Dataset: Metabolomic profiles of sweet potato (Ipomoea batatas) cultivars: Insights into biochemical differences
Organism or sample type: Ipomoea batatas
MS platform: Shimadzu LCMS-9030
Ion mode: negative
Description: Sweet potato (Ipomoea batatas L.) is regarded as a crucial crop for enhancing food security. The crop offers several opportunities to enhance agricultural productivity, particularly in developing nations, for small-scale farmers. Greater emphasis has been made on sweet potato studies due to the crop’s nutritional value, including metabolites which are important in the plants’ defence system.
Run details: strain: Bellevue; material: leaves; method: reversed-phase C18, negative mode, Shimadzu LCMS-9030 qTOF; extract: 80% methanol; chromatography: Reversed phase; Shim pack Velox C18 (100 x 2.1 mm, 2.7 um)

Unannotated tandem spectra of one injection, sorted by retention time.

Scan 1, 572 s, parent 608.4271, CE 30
|| mz || relative abundance ||
|| 465.605 || 999 ||

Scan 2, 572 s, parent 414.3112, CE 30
|| mz || relative abundance ||
|| 145.030 || 101 ||
|| 414.310 || 999 ||

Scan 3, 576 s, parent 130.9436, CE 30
|| mz || relative abundance ||
|| 100.934 || 999 ||
|| 104.958 || 375 ||

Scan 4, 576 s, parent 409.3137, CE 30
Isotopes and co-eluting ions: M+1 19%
|| mz || relative abundance ||
|| 335.242 || 100 ||
|| 409.312 || 999 ||

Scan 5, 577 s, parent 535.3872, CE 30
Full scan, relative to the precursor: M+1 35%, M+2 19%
|| mz || relative abundance ||
|| 201.931 || 375 ||
|| 489.382 || 999 ||

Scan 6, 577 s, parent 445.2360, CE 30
|| mz || relative abundance ||
|| 277.217 || 999 ||

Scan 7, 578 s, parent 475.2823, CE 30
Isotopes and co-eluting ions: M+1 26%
|| mz || relative abundance ||
|| 307.265 || 999 ||

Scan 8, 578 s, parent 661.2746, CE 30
|| mz || relative abundance ||
|| 152.996 || 845 ||
|| 171.008 || 999 ||
|| 287.336 || 89 ||
|| 433.241 || 518 ||
|| 661.275 || 319 ||

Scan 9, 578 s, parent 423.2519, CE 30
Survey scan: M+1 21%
|| mz || relative abundance ||
|| 255.234 || 999 ||

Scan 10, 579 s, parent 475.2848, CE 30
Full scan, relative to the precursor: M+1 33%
|| mz || relative abundance ||
|| 307.264 || 999 ||

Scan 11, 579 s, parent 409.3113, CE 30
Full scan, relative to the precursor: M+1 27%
|| mz || relative abundance ||
|| 331.194 || 78 ||
|| 409.312 || 999 ||

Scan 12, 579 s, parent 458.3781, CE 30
|| mz || relative abundance ||
|| 386.320 || 999 ||
|| 458.377 || 444 ||

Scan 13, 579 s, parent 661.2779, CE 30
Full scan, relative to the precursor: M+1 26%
|| mz || relative abundance ||
|| 151.080 || 121 ||
|| 152.995 || 999 ||
|| 171.006 || 829 ||
|| 227.204 || 114 ||
|| 255.230 || 348 ||
|| 281.241 || 180 ||
|| 433.236 || 729 ||
|| 661.280 || 330 ||

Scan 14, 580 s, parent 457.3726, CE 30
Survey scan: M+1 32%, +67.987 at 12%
|| mz || relative abundance ||
|| 313.256 || 207 ||
|| 367.304 || 91 ||
|| 385.316 || 999 ||
|| 457.375 || 324 ||

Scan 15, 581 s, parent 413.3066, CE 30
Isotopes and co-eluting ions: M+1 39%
|| mz || relative abundance ||
|| 145.029 || 421 ||
|| 413.307 || 999 ||

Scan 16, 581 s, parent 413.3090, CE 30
|| mz || relative abundance ||
|| 145.030 || 145 ||
|| 413.308 || 999 ||

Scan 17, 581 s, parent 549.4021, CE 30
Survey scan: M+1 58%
|| mz || relative abundance ||
|| 185.879 || 767 ||
|| 201.098 || 999 ||
|| 256.088 || 906 ||
|| 318.796 || 999 ||

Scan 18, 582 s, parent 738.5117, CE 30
|| mz || relative abundance ||
|| 279.233 || 581 ||
|| 738.509 || 999 ||

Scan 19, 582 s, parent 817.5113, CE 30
|| mz || relative abundance ||
|| 817.512 || 999 ||

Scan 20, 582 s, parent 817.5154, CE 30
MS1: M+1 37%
|| mz || relative abundance ||
|| 149.872 || 56 ||
|| 817.507 || 999 ||

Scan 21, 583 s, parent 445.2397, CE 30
|| mz || relative abundance ||
|| 245.686 || 130 ||
|| 277.217 || 999 ||

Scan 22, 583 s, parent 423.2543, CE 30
|| mz || relative abundance ||
|| 255.234 || 999 ||

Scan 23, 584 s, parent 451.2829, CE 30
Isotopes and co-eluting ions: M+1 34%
|| mz || relative abundance ||
|| 283.265 || 999 ||

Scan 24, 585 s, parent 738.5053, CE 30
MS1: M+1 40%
|| mz || relative abundance ||
|| 279.234 || 638 ||
|| 738.509 || 999 ||

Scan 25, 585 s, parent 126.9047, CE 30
|| mz || relative abundance ||
|| 126.906 || 999 ||

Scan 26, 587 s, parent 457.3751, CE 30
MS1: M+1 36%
|| mz || relative abundance ||
|| 313.257 || 138 ||
|| 367.310 || 48 ||
|| 385.316 || 999 ||
|| 457.371 || 400 ||

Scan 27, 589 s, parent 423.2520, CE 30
|| mz || relative abundance ||
|| 255.233 || 999 ||

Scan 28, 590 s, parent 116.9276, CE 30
|| mz || relative abundance ||
|| 100.926 || 999 ||

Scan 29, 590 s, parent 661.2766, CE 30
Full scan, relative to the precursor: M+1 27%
|| mz || relative abundance ||
|| 152.996 || 999 ||
|| 171.007 || 892 ||
|| 433.241 || 231 ||
|| 661.282 || 461 ||

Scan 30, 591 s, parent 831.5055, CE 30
|| mz || relative abundance ||
|| 391.223 || 183 ||
|| 831.502 || 999 ||

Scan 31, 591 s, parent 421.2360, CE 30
|| mz || relative abundance ||
|| 185.022 || 999 ||

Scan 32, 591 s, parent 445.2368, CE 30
|| mz || relative abundance ||
|| 277.219 || 999 ||

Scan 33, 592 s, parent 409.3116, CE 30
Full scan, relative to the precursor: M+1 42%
|| mz || relative abundance ||
|| 335.236 || 202 ||
|| 409.312 || 999 ||

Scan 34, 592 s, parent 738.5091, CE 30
|| mz || relative abundance ||
|| 279.233 || 915 ||
|| 297.011 || 134 ||
|| 738.513 || 999 ||

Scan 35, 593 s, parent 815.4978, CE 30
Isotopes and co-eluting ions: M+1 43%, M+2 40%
|| mz || relative abundance ||
|| 815.503 || 999 ||

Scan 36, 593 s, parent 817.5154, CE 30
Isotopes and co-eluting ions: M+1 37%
|| mz || relative abundance ||
|| 581.512 || 67 ||
|| 817.506 || 999 ||

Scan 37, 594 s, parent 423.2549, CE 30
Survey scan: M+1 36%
|| mz || relative abundance ||
|| 139.563 || 91 ||
|| 255.233 || 999 ||

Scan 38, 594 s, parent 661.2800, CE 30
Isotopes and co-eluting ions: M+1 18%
|| mz || relative abundance ||
|| 152.995 || 754 ||
|| 171.006 || 999 ||
|| 433.234 || 709 ||
|| 661.277 || 556 ||

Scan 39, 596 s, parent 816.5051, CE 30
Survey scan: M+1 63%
|| mz || relative abundance ||
|| 816.501 || 999 ||

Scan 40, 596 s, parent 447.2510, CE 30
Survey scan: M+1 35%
|| mz || relative abundance ||
|| 279.232 || 999 ||

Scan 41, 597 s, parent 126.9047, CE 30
|| mz || relative abundance ||
|| 126.906 || 999 ||

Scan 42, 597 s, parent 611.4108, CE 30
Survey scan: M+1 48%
|| mz || relative abundance ||
|| 389.728 || 999 ||

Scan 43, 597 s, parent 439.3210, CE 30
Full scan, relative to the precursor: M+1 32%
|| mz || relative abundance ||
|| 145.031 || 321 ||
|| 439.321 || 999 ||

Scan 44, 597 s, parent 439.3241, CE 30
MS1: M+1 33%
|| mz || relative abundance ||
|| 145.030 || 304 ||
|| 439.325 || 999 ||

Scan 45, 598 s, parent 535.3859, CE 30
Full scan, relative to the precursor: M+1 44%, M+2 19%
|| mz || relative abundance ||
|| 489.387 || 999 ||

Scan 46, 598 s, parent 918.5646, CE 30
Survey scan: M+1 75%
|| mz || relative abundance ||
|| 130.944 || 999 ||

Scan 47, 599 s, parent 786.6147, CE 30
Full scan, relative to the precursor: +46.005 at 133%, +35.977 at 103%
|| mz || relative abundance ||
|| 382.335 || 999 ||

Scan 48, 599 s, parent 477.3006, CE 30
|| mz || relative abundance ||
|| 309.279 || 999 ||

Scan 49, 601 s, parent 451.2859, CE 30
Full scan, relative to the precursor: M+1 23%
|| mz || relative abundance ||
|| 283.265 || 999 ||

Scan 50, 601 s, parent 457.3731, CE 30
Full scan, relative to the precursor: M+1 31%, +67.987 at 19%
|| mz || relative abundance ||
|| 313.256 || 206 ||
|| 385.314 || 999 ||
|| 457.370 || 270 ||

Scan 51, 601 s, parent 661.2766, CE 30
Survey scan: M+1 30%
|| mz || relative abundance ||
|| 152.996 || 999 ||
|| 171.006 || 896 ||
|| 433.240 || 593 ||
|| 482.775 || 123 ||
|| 661.273 || 533 ||

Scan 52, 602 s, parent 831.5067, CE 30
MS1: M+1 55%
|| mz || relative abundance ||
|| 247.090 || 33 ||
|| 831.508 || 999 ||

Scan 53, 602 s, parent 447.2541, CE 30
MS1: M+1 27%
|| mz || relative abundance ||
|| 279.233 || 999 ||

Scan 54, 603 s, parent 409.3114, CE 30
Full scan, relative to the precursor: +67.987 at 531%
|| mz || relative abundance ||
|| 409.313 || 999 ||

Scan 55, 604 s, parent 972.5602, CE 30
|| mz || relative abundance ||
|| 141.911 || 115 ||
|| 397.922 || 203 ||
|| 972.556 || 999 ||

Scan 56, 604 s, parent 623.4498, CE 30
|| mz || relative abundance ||
|| 125.201 || 999 ||

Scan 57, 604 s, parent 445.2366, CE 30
|| mz || relative abundance ||
|| 277.216 || 999 ||

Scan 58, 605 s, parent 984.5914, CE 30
|| mz || relative abundance ||
|| 277.216 || 584 ||
|| 278.219 || 999 ||
|| 457.587 || 316 ||
|| 659.364 || 821 ||

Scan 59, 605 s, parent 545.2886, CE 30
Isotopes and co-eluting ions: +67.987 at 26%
|| mz || relative abundance ||
|| 309.280 || 999 ||

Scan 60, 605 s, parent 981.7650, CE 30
|| mz || relative abundance ||
|| 113.024 || 36 ||
|| 125.023 || 35 ||
|| 235.083 || 47 ||
|| 277.218 || 999 ||
|| 305.089 || 39 ||
|| 379.125 || 442 ||
|| 397.136 || 682 ||
|| 415.146 || 97 ||
|| 565.306 || 50 ||
|| 657.350 || 441 ||
|| 675.362 || 297 ||
|| 935.568 || 40 ||
|| 935.586 || 31 ||
